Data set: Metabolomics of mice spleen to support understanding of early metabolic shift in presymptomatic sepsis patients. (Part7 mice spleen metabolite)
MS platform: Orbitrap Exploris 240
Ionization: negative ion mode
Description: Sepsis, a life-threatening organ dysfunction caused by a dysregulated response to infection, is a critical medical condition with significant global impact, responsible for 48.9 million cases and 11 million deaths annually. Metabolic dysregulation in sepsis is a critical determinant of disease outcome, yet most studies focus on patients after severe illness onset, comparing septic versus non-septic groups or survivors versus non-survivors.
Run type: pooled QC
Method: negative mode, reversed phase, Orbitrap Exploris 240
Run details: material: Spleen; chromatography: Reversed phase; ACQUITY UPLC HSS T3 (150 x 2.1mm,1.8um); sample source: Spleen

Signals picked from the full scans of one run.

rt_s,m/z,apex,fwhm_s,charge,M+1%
355,149.887,6.6e4,6,-,-
355,213.915,6.2e4,5,-,-
355,238.858,5.9e4,6,-,-
355,215.869,2.6e5,5,-,-
355,227.894,2.0e5,5,-,-
355,137.899,1.8e5,6,-,-
355,127.870,1.6e5,5,-,-
355,211.918,1.5e5,6,-,-
355,187.861,1.0e5,6,-,-
355,197.902,8.6e4,5,-,-
355,207.837,6.8e4,4,-,-
355,197.890,6.4e4,7,-,-
355,221.843,5.8e4,4,-,-
355,123.902,5.7e4,6,-,-
356,284.125,4.9e5,3,1,11
356,343.130,3.0e5,3,1,17
356,217.866,1.6e5,5,-,-
356,157.872,1.1e5,7,-,-
356,456.030,6.6e4,3,-,-
356,488.053,6.4e4,3,-,-
356,205.840,6.1e4,5,-,-
356,876.430,5.7e4,3,-,-
357,311.107,4.2e5,4,1,16
357,354.021,3.9e5,3,-,-
357,548.208,3.3e5,3,-,-
357,276.102,3.3e5,3,-,-
357,329.081,2.5e5,3,-,-
357,356.018,2.5e5,3,-,-
357,355.028,2.2e5,3,-,-
357,319.052,2.2e5,3,-,-
357,312.079,1.3e5,3,-,-
357,357.025,1.3e5,3,-,-
357,244.076,1.2e5,3,-,-
357,343.149,1.2e5,3,-,-
357,328.073,1.1e5,3,-,-
357,297.143,1.0e5,3,-,-
357,182.897,8.7e4,9,-,-
357,167.928,7.7e4,6,-,-
357,372.083,6.9e4,3,-,-
357,331.081,6.7e4,3,-,-
357,370.084,6.6e4,3,-,-
357,397.068,6.4e4,3,-,-
357,390.095,6.3e4,3,-,-
357,321.049,5.9e4,3,-,-
357,400.170,1.8e5,3,-,-
357,516.341,1.5e5,3,-,-
357,322.154,1.4e5,3,-,-
357,332.183,8.8e4,3,-,-
357,727.343,7.7e4,5,1,39
357,349.868,6.3e4,37,-,-
358,332.147,3.4e5,3,-,-
358,538.165,1.5e5,3,1,33
358,323.125,1.5e5,3,-,-
358,328.188,1.1e5,8,-,-
358,314.136,9.6e4,3,-,-
358,287.125,9.4e4,3,-,-
358,359.183,8.0e4,3,-,-
358,405.144,7.7e4,3,-,-
358,355.199,6.2e4,3,-,-
358,481.143,6.2e4,3,-,-
358,664.348,5.9e4,3,-,-
359,358.047,2.8e5,3,-,-
359,313.049,2.1e5,3,-,-
359,481.242,1.9e5,3,-,-
359,281.112,1.8e5,3,-,-
359,349.026,1.6e5,3,-,-
359,380.194,1.4e5,3,-,-
359,348.018,1.4e5,3,-,-
359,663.265,1.2e5,3,-,-
359,359.055,1.0e5,3,-,-
359,334.188,8.0e4,3,-,-
359,383.995,7.6e4,3,-,-
359,354.052,6.8e4,3,-,-
359,128.035,6.8e4,3,-,-
359,427.043,5.6e4,3,-,-
359,444.196,1.4e5,3,-,-
359,408.178,1.3e5,3,-,-
359,350.172,9.2e4,5,-,-
359,868.412,7.5e4,3,2,73
359,413.204,6.1e4,3,-,-
360,267.081,3.4e5,3,-,-
360,721.307,1.5e5,3,1,45
360,643.379,8.0e4,3,-,-
360,267.111,7.3e4,3,-,-
360,376.057,6.4e4,3,-,-
361,344.031,3.0e5,3,-,-
361,345.039,2.5e5,3,-,-
361,267.096,2.3e5,3,-,-
361,210.077,1.8e5,3,-,-
361,334.002,1.4e5,3,-,-
361,288.157,1.2e5,4,-,-
361,299.034,1.2e5,3,-,-
361,343.995,1.1e5,26,-,-
361,340.037,1.1e5,3,-,-
361,335.011,1.1e5,3,-,-
361,183.114,1.1e5,3,-,-
361,513.221,8.1e4,4,-,-
361,413.026,6.9e4,3,-,-
362,875.427,2.8e5,3,1,49
362,414.186,2.7e5,3,1,12
362,343.199,2.6e5,3,-,-
362,336.170,1.5e5,3,-,-
362,291.102,1.4e5,3,-,-
362,399.111,1.2e5,3,-,-
362,457.192,1.2e5,3,-,-
362,546.315,1.0e5,2,-,-
362,651.782,9.1e4,3,-,-
362,363.189,9.1e4,3,-,-
362,335.136,6.7e4,3,-,-
362,861.997,6.5e4,2,-,-
362,338.149,5.8e4,3,-,-
362,308.138,1.1e5,3,-,-
362,582.192,8.4e4,3,-,-
362,422.118,6.3e4,3,-,-
363,321.985,4.1e5,3,-,-
363,464.265,3.5e5,3,1,22
363,520.112,2.6e5,3,1,30
363,491.284,1.9e5,3,-,-
363,648.354,1.7e5,3,2,58
363,323.982,1.7e5,3,-,-
363,474.294,1.6e5,3,-,-
363,542.281,1.5e5,3,1,33
363,428.288,1.4e5,3,-,-
363,228.143,1.4e5,16,-,-
363,357.961,1.4e5,3,-,-
363,240.135,1.4e5,3,-,-
363,359.958,9.8e4,3,-,-
363,296.092,6.4e4,3,-,-
363,318.167,6.2e4,4,-,-
363,538.120,2.7e5,2,-,-
363,594.760,2.6e5,3,2,82
363,639.348,2.2e5,3,-,-
363,322.993,1.9e5,3,-,-
363,129.056,1.4e5,3,-,-
363,287.016,1.3e5,3,-,-
363,269.073,1.2e5,3,-,-
363,328.019,1.0e5,3,-,-
363,461.244,9.2e4,4,-,-
363,357.214,8.2e4,3,-,-
363,373.173,7.6e4,3,-,-
363,371.230,6.6e4,3,-,-
363,324.990,5.9e4,3,-,-
364,365.097,5.0e5,3,1,15
364,350.021,4.0e5,3,-,-
364,339.992,2.4e5,4,-,-
364,351.029,2.4e5,3,-,-
364,348.160,2.4e5,3,-,-
364,319.092,1.5e5,2,-,-
364,341.000,1.3e5,3,-,-
364,581.321,1.3e5,3,-,-
364,680.879,1.2e5,3,-,-
364,375.968,1.1e5,3,-,-
364,948.022,9.7e4,2,2,81
364,407.144,9.2e4,3,-,-
364,376.976,7.9e4,3,-,-
364,436.197,7.7e4,2,-,-
364,341.989,7.6e4,3,-,-
364,462.151,7.4e4,3,-,-
364,514.213,7.3e4,3,-,-
364,750.427,7.2e4,3,-,-
364,353.029,7.1e4,3,-,-
364,254.114,6.9e4,3,-,-
364,305.023,6.8e4,3,-,-
364,377.966,6.7e4,3,-,-
364,419.015,6.6e4,3,-,-
364,450.953,6.2e4,3,-,-
365,392.108,2.6e5,3,-,-
365,692.362,1.5e5,3,2,64
365,581.256,1.5e5,3,1,42
365,344.183,1.2e5,3,-,-
365,443.176,1.0e5,2,-,-
365,411.225,8.1e4,4,-,-
365,369.215,8.1e4,3,-,-
365,709.329,8.1e4,3,-,-
365,258.146,7.4e4,3,-,-
365,521.182,6.9e4,3,-,-
365,423.037,2.6e5,3,-,-
365,272.162,2.0e5,2,-,-
365,741.358,1.9e5,3,1,40
365,316.188,1.8e5,3,-,-
365,582.290,1.7e5,3,1,25
365,378.040,1.4e5,3,-,-
365,413.008,1.4e5,3,-,-
365,171.012,1.2e5,7,-,-
365,428.252,9.1e4,3,-,-
365,582.318,8.8e4,3,-,-
365,346.102,8.3e4,3,-,-
366,366.180,3.1e5,3,-,-
366,393.199,3.1e5,3,-,-
366,376.188,2.8e5,6,-,-
366,465.097,2.1e5,3,-,-
366,302.172,1.3e5,3,-,-
366,445.054,1.3e5,3,-,-
366,331.061,9.1e4,3,-,-
366,564.308,7.7e4,3,-,-
366,304.134,7.4e4,3,-,-
366,373.070,5.7e4,5,-,-
367,357.251,3.2e5,3,-,-
367,364.049,2.1e5,6,-,-
367,560.367,1.7e5,3,-,-
367,475.126,1.7e5,3,-,-
367,455.069,1.6e5,3,-,-
367,433.210,1.4e5,3,1,24
367,368.177,1.1e5,3,-,-
367,356.200,1.0e5,3,-,-
367,430.128,9.7e4,3,-,-
367,437.053,9.5e4,3,-,-
367,530.239,8.5e4,3,2,57
367,384.123,8.1e4,3,-,-
367,467.094,7.5e4,3,-,-
367,389.187,6.8e4,3,-,-
367,669.399,6.7e4,4,-,-
367,354.020,6.2e4,5,-,-
367,532.336,6.1e4,3,-,-
367,592.340,3.2e5,3,-,-
367,366.016,1.6e5,3,-,-
367,315.117,8.8e4,5,-,-
367,590.209,8.4e4,2,-,-
368,375.121,4.0e5,3,-,-
368,396.021,3.5e5,3,-,-
368,288.157,3.0e5,4,1,14
368,320.162,1.6e5,3,-,-
368,394.199,1.6e5,4,-,-
368,308.125,1.5e5,3,-,-
368,463.260,9.1e4,4,-,-
368,583.252,6.9e4,3,-,-
368,402.056,6.4e4,3,-,-
368,355.199,5.8e4,7,-,-
368,75.149,5.8e4,3,-,-
369,405.026,4.8e5,3,-,-
369,274.120,4.0e5,3,1,18
369,360.029,4.0e5,3,-,-
369,358.198,3.8e5,3,-,-
369,374.097,3.4e5,3,-,-
369,286.177,2.5e5,5,-,-
369,245.114,2.3e5,3,-,-
369,394.998,2.0e5,3,-,-
369,414.186,1.4e5,2,-,-
369,394.011,9.0e4,3,-,-
369,336.169,7.6e4,3,-,-
369,471.208,6.7e4,4,-,-
369,337.976,5.6e4,3,-,-
369,300.193,4.9e5,3,-,-
369,464.165,4.1e5,3,-,-
369,350.172,4.0e5,3,-,-
369,348.005,3.6e5,3,-,-
369,349.013,3.6e5,3,-,-
369,386.149,3.4e5,3,-,-
369,328.092,3.3e5,3,1,13
369,629.316,2.5e5,3,1,33
369,416.194,2.2e5,3,-,-
369,385.257,2.0e5,3,-,-
369,396.178,2.0e5,3,-,-
369,343.149,2.0e5,3,-,-
369,563.111,1.7e5,3,-,-
369,413.168,1.6e5,3,-,-
369,532.163,1.5e5,3,-,-
369,507.098,1.4e5,3,-,-
369,271.070,1.4e5,3,-,-
369,370.084,1.4e5,3,1,36
369,457.304,1.4e5,3,-,-
369,431.288,1.2e5,5,-,-
369,378.167,1.2e5,2,-,-
369,338.984,1.2e5,3,-,-
369,350.000,1.1e5,3,-,-
369,390.016,1.0e5,3,-,-
369,297.143,1.0e5,3,-,-
369,364.188,9.8e4,3,-,-
369,312.193,8.7e4,3,-,-
369,230.153,7.2e4,3,-,-
369,387.225,7.2e4,2,-,-
369,398.184,6.8e4,3,-,-
369,329.183,6.3e4,4,-,-
369,417.000,5.8e4,4,-,-
369,428.016,5.7e4,3,-,-
369,185.166,5.6e4,3,-,-
370,374.078,4.3e5,6,1,27
370,89.024,3.4e5,22,-,-
370,346.210,3.0e5,3,-,-
370,371.230,2.5e5,3,-,-
370,300.204,1.7e5,3,-,-
370,451.168,1.5e5,2,-,-
370,372.214,1.5e5,3,-,-
370,329.081,1.4e5,3,-,-
370,573.753,1.4e5,3,2,37
370,402.149,1.1e5,5,-,-
370,324.133,1.1e5,5,-,-
370,558.236,1.1e5,2,-,-
370,319.052,1.0e5,3,-,-
370,485.223,1.0e5,3,-,-
370,366.215,9.4e4,3,-,-
370,669.337,8.8e4,3,-,-
370,145.051,8.2e4,5,-,-
370,407.207,8.1e4,4,-,-
370,355.028,7.6e4,3,-,-
371,420.218,4.0e5,3,-,-
371,465.272,2.4e5,2,-,-
371,713.375,2.0e5,3,-,-
371,453.226,1.6e5,3,-,-
371,526.231,1.4e5,3,2,44
371,334.977,1.3e5,3,-,-
371,782.405,1.0e5,4,1,41
371,315.927,7.7e4,3,-,-
371,318.167,5.8e4,3,-,-
371,148.044,3.7e5,3,-,-
371,142.051,3.6e5,3,-,-
371,471.225,3.5e5,3,-,-
371,560.114,2.2e5,3,-,-
371,359.974,2.0e5,3,-,-
371,117.056,1.8e5,3,-,-
371,495.283,1.5e5,3,-,-
371,849.448,1.4e5,3,-,-
371,376.037,1.3e5,3,-,-
371,330.982,1.1e5,3,-,-
371,289.980,1.1e5,3,-,-
371,229.119,1.0e5,3,-,-
371,336.157,9.3e4,3,-,-
371,337.035,9.1e4,3,-,-
371,243.033,5.8e4,3,-,-
372,554.147,4.6e5,3,1,44
372,354.008,4.3e5,3,1,38
372,590.124,4.2e5,3,1,28
372,399.189,3.9e5,3,1,22
372,370.002,3.9e5,3,1,13
372,365.044,3.0e5,3,1,24
372,335.034,2.6e5,3,-,-
372,620.135,2.2e5,3,1,29
372,325.005,2.0e5,3,-,-
372,333.107,1.7e5,3,-,-
372,389.984,1.6e5,3,-,-
372,303.096,1.4e5,3,-,-
372,360.982,1.4e5,3,-,-
372,432.153,1.3e5,3,-,-
372,391.981,1.3e5,3,1,41
372,746.421,1.2e5,2,-,-
372,570.142,1.2e5,3,-,-
372,390.992,1.0e5,3,-,-
372,361.971,9.5e4,3,-,-
372,538.235,9.5e4,3,2,61
372,568.299,9.1e4,3,-,-
372,349.101,9.0e4,3,-,-
372,334.026,8.2e4,3,-,-
372,480.964,8.0e4,3,-,-
372,360.042,7.9e4,3,-,-
372,328.116,7.2e4,3,-,-
372,636.337,6.8e4,2,-,-
372,494.274,6.4e4,3,-,-
372,775.325,5.9e4,3,-,-
372,173.082,5.6e4,5,-,-
373,538.289,4.5e5,3,-,-
373,129.056,3.2e5,3,-,-
373,316.152,3.1e5,3,1,11
373,436.197,2.2e5,3,-,-
373,259.130,2.0e5,3,-,-
373,514.214,1.8e5,3,-,-
373,484.197,1.6e5,3,-,-
373,562.214,1.2e5,3,-,-
373,338.149,1.1e5,4,-,-
373,400.220,9.5e4,2,-,-
373,410.042,8.6e4,3,-,-
373,511.216,8.3e4,3,-,-
373,433.032,8.0e4,3,-,-
373,308.138,7.2e4,3,-,-
373,386.155,3.4e5,3,-,-
373,392.183,3.2e5,3,-,-
373,416.165,1.5e5,4,-,-
373,747.369,1.3e5,3,-,-
373,330.167,1.3e5,3,-,-
373,380.146,1.3e5,3,-,-
373,641.400,7.4e4,3,-,-
374,225.897,3.6e5,7,-,-
374,501.218,3.1e5,3,1,26
374,423.202,2.1e5,3,-,-
374,331.141,1.4e5,3,-,-
374,450.221,1.2e5,2,-,-
374,302.172,1.1e5,4,-,-
374,387.225,9.8e4,2,-,-
374,425.198,5.6e4,3,-,-
375,790.390,3.5e5,3,1,45
375,135.902,3.1e5,7,-,-
375,406.050,1.7e5,3,-,-
375,322.141,1.5e5,3,-,-
375,498.341,1.2e5,3,-,-
375,125.873,1.1e5,6,-,-
375,373.209,8.1e4,3,-,-
375,391.199,6.6e4,3,-,-
375,400.134,6.4e4,3,-,-
375,366.180,2.6e5,3,1,12
375,444.197,2.5e5,3,1,18
375,312.193,1.3e5,3,-,-
375,389.183,1.1e5,3,1,20
375,347.033,9.8e4,2,-,-
375,387.189,9.8e4,3,-,-
375,315.096,9.6e4,3,-,-
375,460.192,9.4e4,3,-,-
375,396.021,9.0e4,3,-,-
375,376.209,8.9e4,3,-,-
375,275.104,8.3e4,3,-,-
375,375.121,8.0e4,3,-,-
375,382.175,7.1e4,3,-,-
